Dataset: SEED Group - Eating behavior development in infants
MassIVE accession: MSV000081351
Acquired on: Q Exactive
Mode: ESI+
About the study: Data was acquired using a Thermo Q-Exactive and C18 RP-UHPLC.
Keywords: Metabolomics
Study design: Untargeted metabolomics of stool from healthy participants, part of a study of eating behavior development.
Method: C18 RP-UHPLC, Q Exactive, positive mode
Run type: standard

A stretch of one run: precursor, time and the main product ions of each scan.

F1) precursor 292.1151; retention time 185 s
[84.9597,4%] [90.9764,3%] [160.1121,1%] [190.1229,1%] [200.1070,18%] [201.1115,1%] [218.1177,5%] [228.1020,41%] [229.1059,1%] [232.9283,7%] [233.9171,2%] [242.9228,1%] [246.1124,8%] [250.9390,4%] [264.1224,9%] [265.0611,1%] [274.1436,13%] [292.1153,100%]

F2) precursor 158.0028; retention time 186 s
[78.9972,9%] [97.0076,44%] [106.9919,46%] [125.0025,100%] [128.9507,2%]

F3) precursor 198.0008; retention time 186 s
[84.9598,5%] [97.0076,2%] [106.9919,7%] [125.0025,15%] [156.9745,7%] [158.0029,7%] [174.9850,100%] [175.9556,4%] [175.9841,2%] [176.0133,3%] [179.9904,4%] [184.9609,2%] [198.0009,35%]

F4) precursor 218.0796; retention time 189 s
[56.9653,5%] [84.9598,18%] [102.9702,5%] [131.0012,3%] [149.0123,9%] [152.1070,3%] [172.9531,6%] [177.0066,6%] [180.9314,6%] [190.0866,5%] [191.9414,6%] [194.9439,12%] [199.9963,7%] [200.1280,100%] [200.1652,7%] [200.9468,5%] [208.9257,4%] [218.0809,22%]

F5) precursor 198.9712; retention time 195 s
[74.0966,3%] [84.9597,13%] [97.0076,13%] [102.9702,3%] [106.9919,31%] [125.0025,71%] [128.9506,4%] [146.9614,3%] [156.9744,7%] [158.0028,34%] [166.9500,2%] [174.9849,100%] [175.9556,9%] [175.9843,8%] [176.0131,18%] [176.9805,12%] [179.9902,4%] [184.9605,6%]

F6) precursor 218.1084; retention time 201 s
[72.0809,4%] [84.0809,4%] [84.9598,15%] [102.9703,4%] [149.0123,9%] [172.9534,10%] [177.0072,6%] [180.9312,6%] [183.9416,4%] [190.0856,4%] [191.9410,6%] [194.9434,6%] [199.9961,7%] [200.1280,100%] [200.1652,6%] [200.9260,4%] [201.1313,4%] [218.1083,36%]

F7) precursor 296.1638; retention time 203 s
[84.9597,16%] [102.9702,3%] [103.0389,3%] [158.9277,9%] [176.9382,14%] [186.9227,8%] [194.9486,3%] [204.9333,21%] [205.1010,5%] [214.9174,16%] [217.1014,5%] [222.9440,9%] [232.9281,100%] [235.1115,6%] [250.9386,56%] [254.9145,3%] [268.9139,3%] [296.1639,28%]

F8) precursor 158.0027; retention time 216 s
[78.9971,9%] [97.0075,43%] [106.9919,44%] [125.0024,100%]

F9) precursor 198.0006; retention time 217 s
[84.9597,5%] [97.0076,4%] [106.9918,10%] [125.0024,23%] [156.9743,8%] [158.0028,10%] [174.9848,100%] [175.9553,3%] [175.9841,2%] [176.0132,6%] [179.9899,4%] [198.0007,36%]

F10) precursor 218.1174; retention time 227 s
[56.9652,4%] [84.9597,15%] [88.9527,4%] [149.0121,7%] [162.0907,5%] [172.9532,10%] [177.0067,4%] [180.9310,5%] [190.0854,5%] [190.1224,4%] [190.9632,4%] [191.9409,7%] [194.9430,4%] [199.9968,5%] [200.1279,83%] [200.1646,6%] [201.1309,4%] [218.1166,100%]

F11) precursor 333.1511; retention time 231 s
[50.0579,2%] [68.0245,2%] [84.9596,2%] [129.0285,2%] [135.0029,20%] [149.0601,3%] [177.7946,2%] [214.9527,3%] [227.2004,26%] [232.9280,3%] [297.8993,2%] [302.8974,3%] [333.1511,100%]

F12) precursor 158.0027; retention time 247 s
[78.9972,8%] [97.0076,45%] [106.9919,43%] [112.1119,2%] [125.0025,100%]

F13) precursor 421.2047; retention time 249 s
[58.9327,3%] [95.0413,4%] [191.1927,4%] [227.2004,71%] [363.8829,4%] [380.9041,20%] [387.8183,4%] [421.2030,100%]

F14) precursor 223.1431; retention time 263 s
[84.9597,7%] [113.9636,14%] [131.9740,7%] [141.9584,12%] [155.9746,12%] [159.9691,13%] [176.9805,100%] [177.0065,6%] [177.9569,5%] [177.9799,5%] [181.1333,6%] [181.9856,7%] [194.9912,19%] [195.1493,8%] [199.9964,92%] [200.9721,7%] [200.9964,5%] [223.1432,12%]

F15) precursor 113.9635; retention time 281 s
[62.0241,4%] [70.0290,4%] [71.0293,100%] [72.9373,16%] [80.0345,18%] [84.9597,3%] [90.9476,7%] [96.0079,2%] [100.0241,5%] [113.9636,2%]

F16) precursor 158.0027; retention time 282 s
[78.9971,8%] [84.9597,3%] [97.0075,43%] [102.0913,4%] [106.9918,43%] [112.1119,3%] [125.0024,100%] [148.0184,2%]

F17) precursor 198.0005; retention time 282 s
[84.9597,11%] [97.0076,8%] [106.9919,29%] [125.0024,58%] [148.0184,2%] [152.1069,3%] [156.9746,8%] [158.0028,28%] [163.9630,4%] [170.1174,5%] [174.9848,100%] [175.9555,6%] [175.9845,3%] [176.0131,17%] [179.9897,3%] [180.1020,4%] [184.9605,4%] [198.0007,47%]

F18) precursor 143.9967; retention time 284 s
[56.9652,12%] [62.9293,7%] [70.0127,14%] [79.0179,79%] [81.0143,2%] [84.9597,100%] [88.0231,33%] [97.0075,3%] [98.0963,5%] [99.0439,5%] [102.9701,22%] [103.9554,5%] [110.0122,3%] [120.0235,11%] [120.9807,8%] [121.9660,47%] [122.0191,9%]

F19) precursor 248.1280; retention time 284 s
[56.9652,8%] [84.9597,22%] [98.9753,4%] [116.9859,4%] [144.9806,4%] [158.9964,4%] [162.9912,7%] [174.9851,10%] [177.0066,4%] [184.9690,63%] [192.9110,5%] [201.0065,8%] [203.0226,10%] [207.9850,8%] [218.1183,8%] [221.0326,4%] [224.9272,12%] [248.1277,100%]

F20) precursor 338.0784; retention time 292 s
[91.9278,14%] [119.0367,9%] [171.1381,22%] [214.9163,13%] [232.9274,95%] [250.9389,49%] [268.9198,15%] [286.9315,48%] [291.8964,18%] [296.9165,43%] [309.9077,12%] [310.9039,18%] [314.8813,47%] [314.9268,93%] [315.8843,20%] [320.0890,13%] [320.8973,12%] [338.0749,100%]

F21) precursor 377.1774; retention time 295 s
[57.0411,2%] [227.2004,68%] [232.9283,3%] [290.8955,31%] [308.9068,28%] [377.1777,100%]

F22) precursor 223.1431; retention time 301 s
[113.9636,20%] [131.9742,6%] [141.9585,15%] [155.9747,15%] [156.9829,4%] [158.9700,4%] [159.9693,17%] [176.9805,100%] [177.0067,4%] [177.9560,11%] [181.1325,6%] [181.9859,5%] [194.9910,15%] [195.1490,6%] [199.9964,88%] [200.9718,9%] [200.9985,4%] [223.1422,10%]

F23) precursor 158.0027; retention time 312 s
[55.9348,2%] [56.9652,3%] [78.9971,8%] [84.9597,4%] [86.0964,2%] [90.9765,3%] [97.0075,45%] [102.0912,3%] [106.9918,42%] [112.0755,3%] [112.1119,6%] [125.0024,100%] [128.0192,2%] [148.0184,3%]

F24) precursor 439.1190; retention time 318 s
[227.2007,8%] [298.0726,5%] [316.0851,30%] [317.0886,3%] [328.0846,4%] [334.0956,9%] [346.0968,4%] [360.0727,4%] [370.0599,7%] [388.0700,2%] [398.0908,100%] [399.0939,11%] [416.1017,29%] [417.1043,3%]

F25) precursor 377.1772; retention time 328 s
[227.2005,69%] [228.2038,3%] [282.7552,3%] [290.8962,33%] [308.9062,21%] [336.1198,86%] [337.1234,13%] [377.1778,100%]

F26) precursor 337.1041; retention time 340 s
[84.9594,1%] [232.9258,4%] [250.9380,1%] [261.9793,1%] [290.8961,11%] [291.8953,1%] [308.9064,9%] [314.8805,2%] [314.9238,3%] [337.1017,100%]

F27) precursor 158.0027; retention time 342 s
[55.9348,2%] [56.9652,3%] [78.9971,9%] [84.0808,2%] [84.9597,5%] [86.0963,4%] [90.9766,7%] [97.0075,45%] [102.0550,2%] [102.0912,5%] [106.9919,42%] [112.0756,5%] [112.1119,10%] [125.0024,100%] [128.0192,3%] [128.9507,3%] [148.0185,2%]

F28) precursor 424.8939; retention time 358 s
[59.0494,2%] [90.9766,100%] [202.1752,2%] [220.9349,57%] [233.2090,3%] [288.9211,31%] [298.1905,2%] [314.8816,11%] [360.8509,16%]

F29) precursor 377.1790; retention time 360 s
[57.0704,3%] [71.0856,2%] [176.9400,2%] [189.2210,3%] [227.2004,65%] [290.8961,33%] [308.9065,24%] [336.1194,13%] [377.1778,100%]

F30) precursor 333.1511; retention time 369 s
[57.0705,2%] [135.0028,37%] [149.0594,4%] [227.2004,28%] [273.1811,2%] [300.7430,2%] [333.1514,100%]

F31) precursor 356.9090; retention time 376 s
[90.9766,100%] [220.9345,63%] [288.9213,21%] [320.8574,5%]

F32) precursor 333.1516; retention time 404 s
[65.0563,2%] [90.9757,2%] [135.0028,30%] [146.0153,2%] [175.2271,2%] [227.2004,36%] [236.9666,2%] [333.1517,100%]

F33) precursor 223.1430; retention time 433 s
[113.9636,22%] [114.9482,11%] [131.9742,8%] [132.9585,11%] [137.9639,19%] [141.9587,19%] [153.9593,7%] [155.9746,100%] [156.9824,29%] [159.9460,8%] [159.9689,19%] [174.9930,17%] [176.9806,16%] [177.9564,53%] [195.1493,9%] [199.9962,15%] [200.9721,68%] [223.1426,23%]

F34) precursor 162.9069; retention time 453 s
[71.8763,35%] [86.9512,47%] [98.9758,43%] [105.0335,52%] [107.0850,41%] [110.0462,42%] [111.0202,100%] [113.9636,49%] [116.0531,61%] [120.0254,84%] [120.0806,39%] [121.0648,78%] [140.0303,65%] [145.0762,37%] [146.9967,61%]

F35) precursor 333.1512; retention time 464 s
[55.9713,2%] [58.0657,4%] [62.9820,3%] [91.0541,11%] [112.0115,2%] [128.9538,2%] [129.9875,4%] [149.0591,2%] [227.2010,19%] [240.2687,4%] [246.8596,2%] [291.8650,4%] [333.1513,100%]

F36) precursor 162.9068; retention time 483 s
[62.9826,46%] [74.0604,53%] [99.0436,60%] [110.0448,75%] [116.0697,70%] [121.0648,80%] [162.9070,100%]

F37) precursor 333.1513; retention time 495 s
[95.1238,2%] [111.9464,2%] [129.9879,11%] [227.2012,11%] [286.8607,3%] [306.8209,2%] [309.8723,3%] [328.6700,2%] [333.1519,100%]

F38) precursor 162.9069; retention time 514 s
[95.1136,39%] [106.0707,51%] [121.0648,100%]

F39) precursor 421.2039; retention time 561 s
[52.1230,6%] [57.2454,5%] [58.6145,6%] [70.0085,5%] [77.6018,5%] [90.9765,12%] [141.2361,7%] [147.5349,6%] [147.7631,6%] [151.5220,7%] [213.7245,7%] [421.2006,100%]
